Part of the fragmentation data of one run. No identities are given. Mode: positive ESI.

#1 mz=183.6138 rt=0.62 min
# M/Z | abundance
162.106 | 50
156.077 | 63
122.089 | 68
116.066 | 74
110.069 | 999
105.045 | 61
94.047 | 63
93.044 | 166
86.096 | 96
83.056 | 201
77.042 | 50

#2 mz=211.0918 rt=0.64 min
# M/Z | abundance
211.088 | 999
209.048 | 34
198.063 | 31
197.073 | 39
196.061 | 357
194.092 | 40
184.090 | 86
183.091 | 358
182.081 | 49
181.077 | 31
169.073 | 206
168.067 | 778
167.058 | 37
142.057 | 45
141.056 | 34
139.057 | 36
97.063 | 31

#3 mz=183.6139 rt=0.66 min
# M/Z | abundance
178.130 | 50
156.083 | 65
111.073 | 159
110.071 | 999
107.050 | 67
103.042 | 54
98.061 | 73
97.975 | 102
96.962 | 42
93.043 | 297
84.945 | 50
84.078 | 79
83.059 | 207
82.053 | 155
81.040 | 73
80.048 | 90
77.037 | 46
70.061 | 150
69.070 | 121

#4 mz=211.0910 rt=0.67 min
# M/Z | abundance
200.051 | 74
198.076 | 115
196.064 | 677
186.078 | 86
184.106 | 77
183.093 | 999
182.091 | 163
180.067 | 92
169.065 | 98
168.143 | 98
168.068 | 910
167.090 | 71
154.073 | 71
140.044 | 83
138.127 | 68
135.043 | 80
133.058 | 80
110.075 | 62
90.030 | 118
72.085 | 100
71.044 | 83

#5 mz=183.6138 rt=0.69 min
# M/Z | abundance
162.098 | 105
156.077 | 113
119.044 | 72
118.066 | 89
116.073 | 72
113.961 | 64
111.075 | 234
110.071 | 999
108.058 | 54
100.931 | 89
94.047 | 62
93.045 | 392
91.939 | 142
86.095 | 234
84.055 | 91
83.063 | 435
70.064 | 150
69.067 | 102

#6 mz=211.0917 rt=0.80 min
# M/Z | abundance
198.081 | 93
197.060 | 87
196.063 | 999
192.072 | 162
184.100 | 81
183.092 | 624
182.082 | 78
178.113 | 99
178.028 | 93
169.074 | 183
168.067 | 567
160.988 | 63
151.053 | 111
118.052 | 102
115.059 | 90
112.057 | 87

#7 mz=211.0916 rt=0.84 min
# M/Z | abundance
197.066 | 242
196.064 | 999
193.093 | 100
183.095 | 845
182.074 | 121
173.063 | 113
169.073 | 125
168.066 | 949
141.049 | 92
138.131 | 130
112.036 | 142
82.056 | 84

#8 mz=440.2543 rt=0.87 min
# M/Z | abundance
392.148 | 54
344.218 | 52
326.213 | 67
326.075 | 67
281.811 | 59
246.133 | 59
245.132 | 83
244.129 | 999
230.112 | 288
228.103 | 52
227.101 | 185
203.107 | 54
199.123 | 57
193.098 | 56
183.150 | 54
169.132 | 200
155.115 | 61
147.079 | 286
116.073 | 54
112.084 | 62
84.043 | 54
71.065 | 67

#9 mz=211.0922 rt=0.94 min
# M/Z | abundance
198.072 | 32
196.060 | 164
193.072 | 42
190.099 | 30
184.092 | 109
183.092 | 207
182.081 | 55
179.055 | 39
169.076 | 160
168.069 | 999
167.061 | 100
142.057 | 32
138.127 | 34
132.082 | 42
123.056 | 35
96.079 | 43
84.957 | 58
84.036 | 40

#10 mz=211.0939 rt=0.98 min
# M/Z | abundance
197.060 | 80
196.061 | 688
184.152 | 80
184.092 | 157
183.211 | 74
183.090 | 602
182.082 | 80
181.103 | 60
172.954 | 60
169.065 | 120
168.068 | 999
159.093 | 91
143.047 | 54
139.057 | 60
110.075 | 89

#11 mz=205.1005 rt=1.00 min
# M/Z | abundance
189.067 | 98
188.074 | 155
170.057 | 404
159.092 | 166
147.060 | 92
146.061 | 823
144.081 | 232
143.075 | 473
142.063 | 342
141.060 | 77
140.051 | 74
130.065 | 184
127.059 | 110
119.072 | 220
118.065 | 999
117.105 | 110
117.054 | 226
115.051 | 170
99.057 | 71
91.058 | 122
86.094 | 119
78.048 | 71

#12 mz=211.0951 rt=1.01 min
# M/Z | abundance
209.103 | 64
199.060 | 57
197.065 | 192
196.064 | 430
185.999 | 55
184.100 | 43
183.091 | 526
182.077 | 75
181.066 | 34
170.090 | 82
168.067 | 999
167.913 | 73
165.107 | 73
144.062 | 57
143.062 | 71
141.102 | 85
141.049 | 82
135.095 | 69
117.057 | 85
97.088 | 46
82.027 | 43

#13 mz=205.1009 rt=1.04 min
# M/Z | abundance
189.078 | 103
184.118 | 92
170.060 | 170
169.078 | 72
160.092 | 80
159.092 | 249
146.059 | 999
144.081 | 526
143.072 | 763
142.064 | 195
141.056 | 72
140.049 | 92
132.079 | 319
130.065 | 108
130.010 | 95
118.065 | 555
117.065 | 344
116.071 | 69
115.055 | 329
95.039 | 82
91.054 | 177
75.961 | 74

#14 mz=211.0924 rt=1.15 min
# M/Z | abundance
197.066 | 339
196.064 | 632
194.083 | 83
183.092 | 719
181.082 | 95
170.057 | 103
168.071 | 999
167.070 | 111
155.083 | 128
127.083 | 145

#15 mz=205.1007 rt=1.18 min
# M/Z | abundance
198.988 | 84
189.070 | 168
188.071 | 134
170.060 | 354
160.081 | 71
159.092 | 152
147.059 | 144
146.059 | 999
145.082 | 71
144.078 | 380
143.074 | 692
142.066 | 433
141.054 | 84
132.080 | 170
131.068 | 79
130.068 | 210
119.070 | 73
118.064 | 632
117.058 | 498
115.054 | 349
104.047 | 71
91.054 | 123

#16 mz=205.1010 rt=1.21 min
# M/Z | abundance
188.068 | 348
170.057 | 142
160.076 | 127
158.084 | 107
147.060 | 99
146.059 | 999
144.080 | 641
143.072 | 987
142.066 | 216
132.082 | 281
131.071 | 94
130.068 | 340
129.056 | 89
119.064 | 89
118.065 | 420
117.056 | 370
116.060 | 137
115.057 | 360
105.071 | 77
91.052 | 117
90.066 | 104
81.993 | 82

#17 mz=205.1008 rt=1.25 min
# M/Z | abundance
188.074 | 104
171.064 | 47
170.055 | 46
159.091 | 229
156.061 | 57
147.063 | 185
146.060 | 999
145.082 | 118
144.082 | 198
143.073 | 600
142.064 | 353
141.056 | 47
132.083 | 170
130.063 | 188
128.040 | 46
119.065 | 84
118.065 | 284
117.059 | 157
116.061 | 70
115.054 | 197
92.055 | 50
91.055 | 111

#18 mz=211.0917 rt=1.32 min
# M/Z | abundance
197.068 | 253
196.064 | 999
192.063 | 124
183.092 | 455
182.082 | 133
181.080 | 116
180.067 | 176
169.078 | 86
168.069 | 742
167.053 | 146
162.903 | 99
143.054 | 90
142.057 | 133
103.049 | 184
91.049 | 172
84.078 | 180
82.051 | 206

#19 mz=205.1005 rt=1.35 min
# M/Z | abundance
189.063 | 68
188.071 | 254
179.008 | 54
171.061 | 73
170.061 | 158
159.090 | 172
156.061 | 61
148.067 | 56
147.062 | 273
146.060 | 999
144.079 | 535
143.073 | 521
142.067 | 311
132.082 | 238
131.077 | 56
130.066 | 229
128.062 | 52
119.068 | 68
118.066 | 935
117.060 | 240
115.056 | 384
91.055 | 97

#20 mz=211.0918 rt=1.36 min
# M/Z | abundance
196.064 | 828
193.072 | 269
183.090 | 265
181.077 | 118
174.988 | 114
169.070 | 135
168.069 | 999
167.057 | 114
149.125 | 77
142.050 | 110
141.057 | 167
138.135 | 122
104.966 | 167

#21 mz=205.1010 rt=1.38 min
# M/Z | abundance
189.072 | 73
188.072 | 144
170.061 | 386
160.075 | 55
159.093 | 187
146.060 | 999
145.069 | 97
144.079 | 711
143.073 | 492
142.064 | 456
140.047 | 59
132.081 | 141
131.073 | 93
130.064 | 106
127.054 | 89
119.064 | 70
118.065 | 647
117.063 | 237
116.062 | 74
115.056 | 264
91.054 | 184
77.032 | 51

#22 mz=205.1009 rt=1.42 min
# M/Z | abundance
189.072 | 41
188.076 | 240
170.060 | 189
159.093 | 60
147.062 | 119
146.062 | 999
144.079 | 838
143.074 | 410
142.066 | 176
140.054 | 43
133.078 | 60
132.080 | 312
130.062 | 157
127.057 | 48
119.070 | 161
118.064 | 792
117.059 | 394
116.056 | 147
115.056 | 332
104.048 | 43
103.055 | 42
91.053 | 214

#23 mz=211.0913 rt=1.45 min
# M/Z | abundance
197.069 | 190
196.062 | 336
193.076 | 79
183.097 | 209
182.091 | 169
181.077 | 58
169.081 | 217
168.066 | 999
164.992 | 90
162.050 | 77
141.056 | 66
131.066 | 71
118.052 | 85

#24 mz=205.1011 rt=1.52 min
# M/Z | abundance
188.071 | 117
170.058 | 318
160.088 | 40
159.091 | 127
156.069 | 48
155.051 | 54
147.064 | 119
146.060 | 999
145.087 | 47
144.082 | 259
143.073 | 417
142.065 | 399
132.080 | 195
130.065 | 148
128.049 | 48
119.068 | 107
118.065 | 734
117.062 | 232
116.056 | 55
115.054 | 270
92.055 | 38
91.053 | 81

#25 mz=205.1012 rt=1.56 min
# M/Z | abundance
188.072 | 148
171.063 | 54
170.060 | 207
160.077 | 89
159.093 | 332
155.063 | 44
147.060 | 101
146.061 | 863
145.081 | 112
144.080 | 489
143.072 | 584
142.065 | 279
132.079 | 100
131.073 | 56
130.067 | 247
125.914 | 27
119.069 | 67
118.065 | 999
117.058 | 250
116.057 | 60
115.055 | 157
91.053 | 89

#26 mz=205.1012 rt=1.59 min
# M/Z | abundance
188.071 | 241
171.063 | 29
170.062 | 163
160.076 | 84
159.090 | 162
147.061 | 156
146.060 | 999
145.079 | 47
144.080 | 308
143.073 | 580
142.065 | 255
133.078 | 55
132.080 | 244
130.067 | 286
119.067 | 134
118.066 | 742
117.060 | 326
116.058 | 49
115.056 | 336
103.054 | 51
92.059 | 42
91.053 | 190

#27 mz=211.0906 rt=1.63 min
# M/Z | abundance
201.867 | 101
197.064 | 99
196.065 | 386
183.091 | 440
181.074 | 75
171.991 | 101
169.074 | 72
168.068 | 999
152.995 | 56
144.070 | 64
140.051 | 56
92.055 | 69
78.042 | 61

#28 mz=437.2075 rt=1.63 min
# M/Z | abundance
392.085 | 75
347.193 | 66
340.056 | 91
337.124 | 80
311.171 | 69
263.034 | 77
261.053 | 113
209.121 | 105
207.108 | 212
205.100 | 102
204.107 | 146
203.102 | 999
188.153 | 63
188.072 | 450
147.062 | 97
146.058 | 108
145.089 | 66
144.078 | 69
137.080 | 72
136.074 | 182
116.073 | 88
86.094 | 69

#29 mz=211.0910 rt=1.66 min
# M/Z | abundance
211.087 | 999
198.072 | 88
196.065 | 840
184.096 | 97
183.089 | 305
182.074 | 64
181.069 | 140
169.070 | 97
168.069 | 512
155.163 | 85

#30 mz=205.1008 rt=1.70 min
# M/Z | abundance
189.081 | 38
188.071 | 127
170.062 | 257
160.079 | 51
159.091 | 67
147.064 | 130
146.061 | 901
145.078 | 46
144.079 | 500
143.073 | 417
142.067 | 300
133.078 | 43
132.082 | 116
131.067 | 38
130.065 | 134
119.069 | 124
118.065 | 999
117.064 | 169
116.059 | 59
115.054 | 267
91.054 | 86
83.099 | 33

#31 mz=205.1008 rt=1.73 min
# M/Z | abundance
189.072 | 80
188.068 | 185
170.061 | 353
159.096 | 185
147.060 | 62
146.061 | 999
145.078 | 87
144.080 | 724
143.074 | 390
142.067 | 360
141.057 | 112
132.078 | 169
130.068 | 213
128.048 | 106
127.047 | 60
119.069 | 67
118.065 | 908
117.062 | 371
116.967 | 60
116.057 | 119
115.053 | 149
91.055 | 295

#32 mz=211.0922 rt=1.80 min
# M/Z | abundance
197.069 | 83
196.063 | 565
184.083 | 58
183.094 | 369
182.065 | 50
181.068 | 71
169.064 | 108
168.069 | 999
167.214 | 44
154.900 | 79
154.074 | 156
92.055 | 75

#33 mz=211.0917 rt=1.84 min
# M/Z | abundance
198.072 | 99
197.078 | 181
196.061 | 850
192.072 | 78
184.096 | 89
183.826 | 92
183.092 | 507
182.084 | 344
181.082 | 96
179.067 | 81
170.074 | 67
169.071 | 429
168.978 | 131
168.070 | 999
156.077 | 89
154.073 | 96
118.059 | 113
114.097 | 145
98.064 | 106
97.038 | 106

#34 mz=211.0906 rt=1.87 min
# M/Z | abundance
197.065 | 75
196.064 | 421
184.093 | 84
183.092 | 361
182.083 | 47
179.059 | 54
174.988 | 38
169.075 | 105
168.068 | 999
154.077 | 56
145.043 | 45
138.134 | 70
115.066 | 35
110.068 | 47
98.057 | 42

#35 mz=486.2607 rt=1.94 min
# M/Z | abundance
355.280 | 74
355.166 | 57
335.091 | 55
322.070 | 84
246.105 | 156
245.114 | 999
242.147 | 172
237.138 | 55
225.117 | 79
214.157 | 117
213.089 | 86
210.090 | 74
209.085 | 62
197.127 | 55
181.122 | 55
152.105 | 72
132.126 | 79
131.117 | 168
112.043 | 89
86.097 | 96
84.043 | 62
70.059 | 81

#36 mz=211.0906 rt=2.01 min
# M/Z | abundance
211.087 | 999
198.081 | 19
197.066 | 74
196.063 | 376
193.077 | 26
191.066 | 17
184.093 | 85
183.089 | 247
182.080 | 45
181.075 | 38
174.980 | 21
170.077 | 29
169.070 | 168
168.068 | 715
167.053 | 17
152.003 | 19
142.050 | 23
140.049 | 47
129.063 | 19
127.954 | 21
108.065 | 18
88.033 | 25

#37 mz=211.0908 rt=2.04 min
# M/Z | abundance
198.063 | 20
197.068 | 78
196.063 | 402
193.080 | 24
185.096 | 22
184.095 | 57
183.092 | 373
182.079 | 53
181.086 | 100
169.069 | 92
168.070 | 999
156.077 | 20
154.072 | 33
118.045 | 20

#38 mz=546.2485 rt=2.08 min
# M/Z | abundance
334.135 | 48
333.152 | 150
332.144 | 999
331.159 | 89
316.180 | 62
314.140 | 101
298.176 | 77
295.136 | 49
286.135 | 61
235.094 | 410
230.112 | 263
217.065 | 70
215.139 | 473
213.090 | 83
195.077 | 97
187.109 | 400
185.091 | 444
172.116 | 73
170.082 | 78
167.092 | 72
157.092 | 351
148.060 | 63

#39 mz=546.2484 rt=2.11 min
# M/Z | abundance
427.245 | 60
333.150 | 328
332.146 | 999
331.167 | 106
314.138 | 156
298.172 | 75
235.091 | 708
231.113 | 111
230.114 | 476
217.084 | 77
216.143 | 99
215.137 | 660
203.101 | 191
199.110 | 76
195.083 | 59
187.108 | 555
185.093 | 515
171.113 | 74
157.098 | 314
142.088 | 70
119.085 | 83
84.043 | 68

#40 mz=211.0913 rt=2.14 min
# M/Z | abundance
211.088 | 999
197.067 | 49
196.064 | 315
184.095 | 43
183.092 | 349
182.084 | 43
181.077 | 42
169.071 | 103
168.069 | 938

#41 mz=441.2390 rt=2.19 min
# M/Z | abundance
326.172 | 99
244.133 | 251
230.114 | 340
227.103 | 767
213.113 | 77
211.136 | 70
203.098 | 64
201.124 | 174
198.131 | 75
197.128 | 559
185.170 | 72
183.120 | 69
181.103 | 76
173.125 | 68
170.139 | 171
169.135 | 999
156.077 | 64
133.064 | 75
129.103 | 63
116.073 | 213
86.095 | 121
70.064 | 87

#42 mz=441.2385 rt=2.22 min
# M/Z | abundance
326.196 | 106
245.124 | 79
244.128 | 206
235.098 | 64
231.109 | 182
230.114 | 999
227.104 | 152
215.123 | 60
214.123 | 61
213.109 | 191
211.138 | 79
201.122 | 72
200.140 | 100
197.130 | 237
185.168 | 189
185.100 | 63
183.144 | 78
169.133 | 395
147.077 | 140
133.058 | 85
84.043 | 82
70.064 | 115

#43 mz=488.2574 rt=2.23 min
# M/Z | abundance
392.177 | 169
391.228 | 114
374.172 | 203
373.167 | 304
342.187 | 173
341.182 | 997
246.127 | 146
245.131 | 545
244.133 | 906
241.069 | 127
230.149 | 112
229.156 | 608
227.103 | 156
218.136 | 224
217.135 | 999
215.139 | 167
182.048 | 239
147.079 | 175
134.045 | 137
130.053 | 114
120.080 | 317
70.065 | 277

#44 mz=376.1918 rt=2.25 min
# M/Z | abundance
312.187 | 322
297.122 | 68
294.185 | 70
279.128 | 170
258.086 | 67
244.168 | 79
240.136 | 61
235.136 | 114
234.132 | 286
233.127 | 999
210.118 | 65
183.081 | 102
181.089 | 145
180.118 | 70
154.044 | 63
136.076 | 754
125.069 | 70
122.054 | 79
116.071 | 228
72.080 | 72
71.065 | 75
70.062 | 214

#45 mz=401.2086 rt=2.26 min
# M/Z | abundance
290.110 | 62
286.148 | 129
265.137 | 65
258.147 | 78
249.113 | 60
241.119 | 208
230.119 | 102
229.153 | 192
219.101 | 71
215.140 | 97
201.125 | 62
188.073 | 300
187.073 | 535
169.133 | 90
167.086 | 62
160.082 | 154
159.077 | 999
158.087 | 72
116.070 | 187
73.084 | 81
72.078 | 194
70.062 | 65

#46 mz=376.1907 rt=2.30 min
# M/Z | abundance
328.162 | 109
317.205 | 96
312.203 | 205
281.137 | 107
237.138 | 99
236.142 | 91
235.144 | 317
231.119 | 83
229.150 | 174
226.113 | 133
199.079 | 120
197.129 | 185
185.092 | 94
173.055 | 91
158.138 | 114
154.106 | 107
136.077 | 999
125.072 | 109
116.071 | 242
112.111 | 94
91.055 | 190
72.074 | 99

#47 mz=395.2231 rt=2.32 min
# M/Z | abundance
363.176 | 98
345.174 | 96
339.204 | 104
328.145 | 75
322.178 | 113
314.173 | 96
276.167 | 66
267.126 | 192
266.125 | 999
250.106 | 71
249.101 | 270
248.114 | 77
238.128 | 78
235.119 | 72
221.104 | 113
218.119 | 81
217.119 | 415
199.101 | 70
197.129 | 68
155.093 | 750
110.071 | 628
70.063 | 143

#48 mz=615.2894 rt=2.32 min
# M/Z | abundance
615.286 | 61
386.168 | 102
369.168 | 134
368.155 | 78
351.162 | 69
339.202 | 65
286.146 | 64
258.111 | 129
249.105 | 47
248.114 | 85
247.112 | 999
241.088 | 100
240.125 | 165
229.155 | 186
223.075 | 62
222.124 | 120
213.084 | 64
212.103 | 66
209.093 | 108
181.096 | 98
150.061 | 56
129.100 | 55

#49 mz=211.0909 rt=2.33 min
# M/Z | abundance
211.087 | 999
197.073 | 89
196.063 | 408
193.072 | 37
192.064 | 18
185.097 | 20
184.095 | 32
183.090 | 457
182.090 | 32
181.077 | 65
169.074 | 94
168.069 | 886
166.126 | 22
163.123 | 22
156.061 | 21
155.068 | 32
154.073 | 22
149.109 | 25
144.070 | 27
139.058 | 25
111.094 | 23
92.049 | 20

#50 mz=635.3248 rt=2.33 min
# M/Z | abundance
635.328 | 387
571.321 | 495
393.155 | 173
392.161 | 817
391.239 | 144
377.194 | 178
374.167 | 137
342.192 | 199
341.185 | 744
337.200 | 175
328.161 | 512
314.168 | 317
310.161 | 221
300.145 | 151
255.118 | 211
254.121 | 146
245.101 | 476
244.163 | 999
226.148 | 135
181.095 | 358
147.114 | 346
127.083 | 146

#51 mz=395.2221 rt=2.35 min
# M/Z | abundance
363.179 | 94
345.164 | 87
339.198 | 109
314.173 | 79
267.126 | 78
266.124 | 999
249.104 | 262
248.123 | 77
235.126 | 53
234.140 | 56
217.115 | 214
211.141 | 59
199.108 | 170
176.084 | 75
156.101 | 51
155.095 | 360
138.069 | 90
136.087 | 53
132.083 | 52
111.066 | 59
110.071 | 368
70.063 | 79

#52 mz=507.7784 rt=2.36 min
# M/Z | abundance
491.231 | 123
474.214 | 351
446.216 | 143
364.177 | 95
363.174 | 411
346.153 | 236
345.174 | 223
337.192 | 106
328.180 | 242
314.172 | 667
266.125 | 468
246.124 | 125
237.122 | 122
235.119 | 112
218.123 | 163
217.119 | 999
213.128 | 106
209.100 | 137
191.082 | 188
155.094 | 150
110.073 | 153
70.065 | 109

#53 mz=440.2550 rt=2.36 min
# M/Z | abundance
328.170 | 128
327.169 | 268
326.204 | 343
231.098 | 130
230.121 | 352
229.155 | 566
227.101 | 197
213.115 | 496
212.103 | 999
211.146 | 465
197.128 | 165
196.064 | 272
195.079 | 153
184.110 | 281
183.147 | 467
171.072 | 134
169.136 | 149
167.085 | 191
125.072 | 163
116.068 | 128
86.095 | 226
70.063 | 239

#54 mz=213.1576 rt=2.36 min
# M/Z | abundance
211.087 | 999
197.066 | 113
196.064 | 450
192.064 | 64
184.161 | 22
184.092 | 58
183.094 | 355
181.075 | 61
170.071 | 29
169.073 | 50
168.070 | 707
167.120 | 23
167.054 | 52
166.122 | 26
166.058 | 34
154.072 | 42
151.148 | 25
148.107 | 25
140.052 | 32
138.124 | 41
135.095 | 24
70.054 | 23

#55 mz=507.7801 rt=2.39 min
# M/Z | abundance
491.235 | 173
476.260 | 154
475.215 | 140
474.206 | 352
473.225 | 200
363.176 | 458
346.152 | 367
345.167 | 238
328.181 | 270
315.175 | 192
314.173 | 630
266.127 | 488
237.116 | 229
235.118 | 267
218.122 | 203
217.119 | 999
208.107 | 173
191.083 | 243
181.098 | 146
155.092 | 280
110.071 | 270
70.064 | 245

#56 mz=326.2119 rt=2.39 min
# M/Z | abundance
322.176 | 211
321.186 | 65
296.164 | 62
276.173 | 97
230.165 | 65
229.155 | 675
215.144 | 143
213.127 | 250
211.148 | 119
209.098 | 87
208.111 | 229
207.102 | 72
198.127 | 91
185.165 | 340
184.150 | 92
183.149 | 999
181.100 | 66
177.111 | 62
165.140 | 66
116.072 | 364
86.095 | 154
70.064 | 425

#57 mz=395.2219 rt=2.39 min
# M/Z | abundance
363.173 | 123
336.170 | 99
327.144 | 107
280.144 | 94
276.175 | 110
266.126 | 999
249.101 | 198
245.136 | 209
220.112 | 156
219.082 | 94
217.114 | 196
212.139 | 112
211.148 | 203
199.106 | 104
187.139 | 112
183.151 | 99
167.070 | 102
156.099 | 128
155.091 | 136
151.124 | 94
136.069 | 112
110.068 | 94

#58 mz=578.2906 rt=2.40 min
# M/Z | abundance
429.215 | 247
428.212 | 999
376.190 | 157
350.149 | 95
332.140 | 88
331.161 | 358
326.197 | 96
323.167 | 123
314.142 | 124
246.129 | 115
245.130 | 441
244.127 | 201
234.108 | 91
229.154 | 356
227.115 | 91
226.119 | 385
218.138 | 99
217.136 | 707
216.106 | 106
215.140 | 129
211.146 | 108
120.081 | 169

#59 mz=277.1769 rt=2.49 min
# M/Z | abundance
264.206 | 65
244.129 | 416
227.105 | 355
211.145 | 785
197.131 | 110
184.151 | 128
183.149 | 832
181.122 | 68
169.135 | 594
167.151 | 108
151.122 | 64
147.077 | 362
142.119 | 72
137.072 | 141
130.049 | 198
115.089 | 101
100.075 | 128
98.058 | 254
86.095 | 559
84.044 | 176
72.081 | 89
70.064 | 999

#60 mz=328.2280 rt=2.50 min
# M/Z | abundance
282.079 | 76
265.065 | 81
239.185 | 66
234.076 | 74
229.156 | 999
217.130 | 69
215.140 | 707
213.128 | 100
211.145 | 107
198.118 | 78
198.046 | 71
197.126 | 74
185.163 | 102
183.151 | 233
181.095 | 161
171.069 | 76
152.074 | 85
116.073 | 102
96.042 | 85
86.095 | 100
72.079 | 135
70.062 | 287

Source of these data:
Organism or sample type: Pseudomonas aeruginosa
Mass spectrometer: microTOF LC
Study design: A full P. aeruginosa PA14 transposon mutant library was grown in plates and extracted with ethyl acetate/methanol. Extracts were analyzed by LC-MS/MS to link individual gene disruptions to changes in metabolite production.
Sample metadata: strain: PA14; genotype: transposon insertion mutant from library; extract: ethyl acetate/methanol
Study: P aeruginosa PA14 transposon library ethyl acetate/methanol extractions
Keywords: proteomics
